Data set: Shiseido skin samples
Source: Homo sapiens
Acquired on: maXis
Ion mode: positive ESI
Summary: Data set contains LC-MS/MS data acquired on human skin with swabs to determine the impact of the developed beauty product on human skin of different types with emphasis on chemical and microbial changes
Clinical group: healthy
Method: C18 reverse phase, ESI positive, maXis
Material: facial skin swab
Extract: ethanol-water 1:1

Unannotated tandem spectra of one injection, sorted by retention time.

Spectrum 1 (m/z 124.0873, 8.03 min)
s > 50 %: [124.0861]
m 15–50 %: [123.0935 124.0398]
w ≤ 15 %: [123.9593]

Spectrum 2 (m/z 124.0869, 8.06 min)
s > 50 %: [124.0864]
m 15–50 %: [97.0763]

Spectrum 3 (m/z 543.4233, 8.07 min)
s > 50 %: [543.4210]
w ≤ 15 %: [541.3768 540.4393 541.4402 266.1786 254.1834 312.3108 524.0168 90.0594 219.2343 163.1481 540.3819 498.7928 161.0807 281.2032 329.2255 525.4070 280.1845 438.8241 161.1316 268.1833 459.3660 473.3810 509.3863 289.2399 507.4749 190.1626 300.2827 95.0843 191.1419 149.1268 490.4430 249.2557 267.1819 541.3228 238.1599]

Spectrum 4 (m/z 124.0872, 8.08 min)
s > 50 %: [124.0871]
w ≤ 15 %: [123.0938 123.0538 124.0350]

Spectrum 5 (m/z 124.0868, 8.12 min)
s > 50 %: [124.0870]
m 15–50 %: [123.0896]
w ≤ 15 %: [124.0337 124.1185]

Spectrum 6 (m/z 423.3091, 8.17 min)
s > 50 %: [423.3087]
m 15–50 %: [421.3275]
w ≤ 15 %: [177.0136 360.8553 400.2393 161.1305 277.0572 376.9017 385.3697 234.0682 195.0685 130.0479 401.2469 221.1339 191.0142 415.2323 395.2455 217.0403 397.2225 367.3125 307.2480 419.2920]

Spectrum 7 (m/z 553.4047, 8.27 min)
s > 50 %: [553.4077]
w ≤ 15 %: [311.2927 550.4575 527.9852 537.9863 227.1894 205.9809 255.0888 284.1858 109.1006 386.1637 551.4689 529.2990 389.3003 322.8640 294.2041 97.0920 444.7771 498.6009 272.1483 536.9995 550.8811 398.8274 528.4872 313.2765 517.5399 365.1600 199.0876 227.1255 278.2499 447.2837 117.0929 287.2150]

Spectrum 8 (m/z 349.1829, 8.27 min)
s > 50 %: [349.1842]
w ≤ 15 %: [331.3096 347.1864]

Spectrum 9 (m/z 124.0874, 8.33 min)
s > 50 %: [124.0870]
w ≤ 15 %: [107.0578]

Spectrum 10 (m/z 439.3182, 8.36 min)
s > 50 %: [439.3190]
m 15–50 %: [437.2301]
w ≤ 15 %: [184.8956 137.1343 153.1067 421.3248 310.3223 437.3167 410.2486 437.1339 436.9679 109.0669 436.4073]

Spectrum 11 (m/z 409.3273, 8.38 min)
s > 50 %: [284.2676 242.2806]
m 15–50 %: [356.3374 328.8723 362.8258]
w ≤ 15 %: [261.2809]

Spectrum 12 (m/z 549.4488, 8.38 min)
s > 50 %: [549.4500]
m 15–50 %: [547.3936 137.1335 208.1311 516.2859 158.1199 484.8404 546.4951 547.3405 537.0170 95.0125]
w ≤ 15 %: [377.2685 298.2664 323.9218 248.1643 151.1464 218.2030 283.2653 360.8515 536.9250 306.9563 300.1876 516.7814 517.4576 314.2700 188.0229 484.7483 281.2468 276.1575 500.7581 547.4712 229.9262 322.3814 246.2162]

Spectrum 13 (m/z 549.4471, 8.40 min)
s > 50 %: [549.4481]
m 15–50 %: [547.4823 546.5016]
w ≤ 15 %: [547.3770 508.9983 394.3756 310.2843 526.5121 188.8995 257.1905 315.2963 286.2725 300.2639 121.0988 546.3750 313.2713 502.8192 537.0089 133.9731 161.1305 109.0997 522.8470 280.0931 503.0979 458.8040 166.9447 525.3802 491.3822 265.1380 539.1920 252.2587 278.8951 528.9856 481.1823 500.7660]

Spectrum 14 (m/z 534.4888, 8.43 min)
s > 50 %: [534.4905]
m 15–50 %: [508.0007 146.0911 238.2532 257.2395 176.0732 286.3327 396.3021 197.1163 441.3593 417.3743 269.2663 207.1013 516.9620 320.2175 268.2639 339.3373 407.2289 311.2943]
w ≤ 15 %: [482.7576 331.1805 489.2911 350.9139 286.2744 136.1461]

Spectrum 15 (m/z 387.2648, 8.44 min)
s > 50 %: [387.2632]
m 15–50 %: [341.8478 107.9658 369.3377 311.3487 311.2931 385.3100]
w ≤ 15 %: [326.1608 296.8324 325.6765]

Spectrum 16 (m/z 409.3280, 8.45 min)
s > 50 %: [409.3283]
m 15–50 %: [221.1530 238.9090 318.2892 293.1798 391.3570 389.3420]
w ≤ 15 %: [349.1909 350.3088]

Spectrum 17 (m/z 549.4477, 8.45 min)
s > 50 %: [549.4540]
m 15–50 %: [546.4861 543.3029 339.3301 537.9802 527.9886 223.1818 537.5101 547.4776 423.3405 480.3441]
w ≤ 15 %: [121.1021 445.1469 547.3953 312.3112 221.1472 324.1854 446.8251 412.8082 373.3099 231.2044 484.7542 234.2220 322.8474 331.2472 434.8090 379.2858 458.9372 441.2310 338.2980 546.7733]

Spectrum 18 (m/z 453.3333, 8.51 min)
s > 50 %: [453.3349]
m 15–50 %: [451.3395]
w ≤ 15 %: [450.7419 450.3377 278.9177 437.2356 337.0910 323.0368 302.2889 285.1620 255.2265 284.8048]

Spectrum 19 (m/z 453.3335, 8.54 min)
s > 50 %: [453.3347]
m 15–50 %: [451.3369]
w ≤ 15 %: [282.1816 221.1284 161.1260 450.7419 91.0536 387.3027 432.7505 229.1785 386.9832 248.1273 303.0723 451.1283]

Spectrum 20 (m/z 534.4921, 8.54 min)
s > 50 %: [311.2950 282.2741 277.1774 312.2935 286.2779 209.1098 508.4216 518.3881 82.9463 251.1566]
m 15–50 %: [256.2621 309.2827 226.9464 531.3295 280.2642 517.4774 295.2789 478.8170 292.2702 298.2585 526.8223 268.2655 517.4081 532.3724 499.9339 532.8713 499.2979]
w ≤ 15 %: [532.1462 472.2915]

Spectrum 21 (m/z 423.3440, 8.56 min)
s > 50 %: [423.3390]
w ≤ 15 %: [360.8607 139.0697 421.3212 421.2993 421.2013 421.3995 244.8934 240.9109 330.0641 300.8889 185.0148 338.8761 241.9859 310.8919 361.1913]

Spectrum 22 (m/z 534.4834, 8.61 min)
s > 50 %: [286.2773 268.2598 149.1418 293.2111]
m 15–50 %: [322.8654 95.0849 238.2662 532.4659 110.1052 338.3197 257.2142 263.1954 491.8036 450.2672 314.2829 469.3194 473.3606 299.3082 311.2887 281.2621 482.7581 300.2881 282.2882 518.7321 334.1725 464.2605]
w ≤ 15 %: [192.8213 276.1694]

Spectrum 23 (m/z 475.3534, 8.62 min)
s > 50 %: [311.2933 475.3599]
m 15–50 %: [312.2957 356.8700 161.0983 266.1640 380.8344 109.1000 473.3150]
w ≤ 15 %: [472.7538 419.2399 338.2055 427.2860 418.2062 320.8545 235.1366 473.3970 312.9320 343.9965 400.8081 324.1788 313.3339 315.7852]

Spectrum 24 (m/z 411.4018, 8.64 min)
s > 50 %: [411.3961]
m 15–50 %: [95.0860 130.0482 189.1149 86.1033]
w ≤ 15 %: [148.0435 111.0786 240.8838 261.2564 303.2908 221.2272 229.1923 409.2497 409.3893 355.3028 381.8401 131.0587]

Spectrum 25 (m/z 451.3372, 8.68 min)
s > 50 %: [451.3358]
m 15–50 %: [449.3553]
w ≤ 15 %: [107.0865 449.8010 95.0905 449.3187 196.1080]

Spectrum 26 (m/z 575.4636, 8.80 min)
s > 50 %: [575.4619]
m 15–50 %: [573.3974]
w ≤ 15 %: [572.8994 571.9753 334.2347 529.5009 571.8680 300.2559 572.3376 573.5073 280.2682 296.2891 491.3894 356.2847 177.1130 265.2502 490.2850 384.3249 400.8378 544.3041 158.1131 572.4860 440.3902 507.7494 398.3359 412.3229 529.3245 358.8781 573.4634 155.1217 315.1800 538.8033 572.4502 305.1696]

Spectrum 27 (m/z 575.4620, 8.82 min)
s > 50 %: [575.4622]
m 15–50 %: [573.4056]
w ≤ 15 %: [573.5160 310.2745 240.8849 133.0848 572.8789 525.3040 572.5067 223.2416 225.8308 572.3220 151.1433 572.4254 309.2660 564.2982 385.3415 573.3318 569.3900 573.2276 293.2051 282.2484 462.7591 557.6412 539.4832 262.8662 199.0931 377.2630]

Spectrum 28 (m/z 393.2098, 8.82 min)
s > 50 %: [393.2094]
w ≤ 15 %: [226.9501 147.1167 391.2005 362.8495]

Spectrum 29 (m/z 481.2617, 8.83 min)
s > 50 %: [481.2639]
w ≤ 15 %: [241.1842 264.2580 255.2294 418.8171 360.8626 286.2792 243.9390 91.0943 436.8643 473.9834 384.7793 460.7698 443.9710 217.1445 159.1514 160.0535 478.4144]

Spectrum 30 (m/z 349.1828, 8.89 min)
s > 50 %: [349.1809]
w ≤ 15 %: [347.1841 199.0741 211.1221 312.2116]

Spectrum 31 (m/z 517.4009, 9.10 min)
s > 50 %: [517.4028]
m 15–50 %: [515.3497]
w ≤ 15 %: [483.4270 262.9049 177.1116 515.3952 191.9021 243.1151 199.1326 514.2717 503.0953 359.0418 461.3867 221.1418 309.2828 382.9590 169.0862 508.4803 474.3538 450.8359 312.1937]

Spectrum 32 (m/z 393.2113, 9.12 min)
s > 50 %: [393.2083]
w ≤ 15 %: [158.9631 190.8941]

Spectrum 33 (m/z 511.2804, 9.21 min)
s > 50 %: [142.9407]
m 15–50 %: [511.2814]
w ≤ 15 %: [227.1212 492.4798 160.9484 264.9317 444.3510 368.9723 495.4213 285.8223 244.8453 484.5808 133.1030 509.4493 509.4977 335.2405 508.4789 227.1958 283.2591 330.8490]

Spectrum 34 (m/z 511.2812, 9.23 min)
s > 50 %: [142.9377]
m 15–50 %: [511.2843]
w ≤ 15 %: [160.9530 508.4590 301.1898 147.1131 264.2692 232.1245 143.9347 237.2221 509.3964 251.2378 161.1141 144.9340 295.0202 309.2732 398.7870]

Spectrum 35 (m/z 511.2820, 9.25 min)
s > 50 %: [142.9384]
m 15–50 %: [511.2867]
w ≤ 15 %: [160.9484 144.9415 493.7798 147.0980 143.9368 113.1321 184.8937 273.1839 178.9637 131.1060 161.1307]

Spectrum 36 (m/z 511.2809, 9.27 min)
s > 50 %: [142.9385]
m 15–50 %: [511.2829]
w ≤ 15 %: [160.9471 144.9382 264.2691 143.9369]

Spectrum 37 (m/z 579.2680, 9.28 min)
s > 50 %: [164.9220]
m 15–50 %: [210.9264 142.9412]
w ≤ 15 %: [215.1319 133.1053 577.3849 545.4240 97.0984 166.9188 349.7632 577.4868 164.8952 242.2144 160.9377 165.0995 147.1181 511.2956 576.3362 535.5209 164.1283 328.3163 507.3980 576.8784 395.3768 512.2851 577.4504 283.1772 309.2800 283.2566 562.3571 409.1965 270.2740]

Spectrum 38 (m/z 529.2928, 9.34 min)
s > 50 %: [142.9382]
m 15–50 %: [511.2841]
w ≤ 15 %: [529.2960 512.2872 142.9733 227.2163 510.4182 158.9081 527.3790 526.3725 514.1211 526.0146 511.5850 144.9329 407.3270 512.5927 508.9127 513.0782 515.3707 527.2552 326.1443]

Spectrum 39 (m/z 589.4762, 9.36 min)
s > 50 %: [589.4755]
m 15–50 %: [587.5575 586.4185 587.4103 122.0646 545.4678]
w ≤ 15 %: [585.8676 586.3534 285.2038 543.3842 103.0837 521.4188 419.2361 309.2791 241.2214 312.3034 587.9012 262.2582 501.7843 550.5108 584.1725 466.3095 586.9911 522.4147 587.2267 469.9498]

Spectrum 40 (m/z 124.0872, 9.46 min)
s > 50 %: [124.0861]
w ≤ 15 %: [123.0905 124.1071 123.9606 124.0377 123.1496]
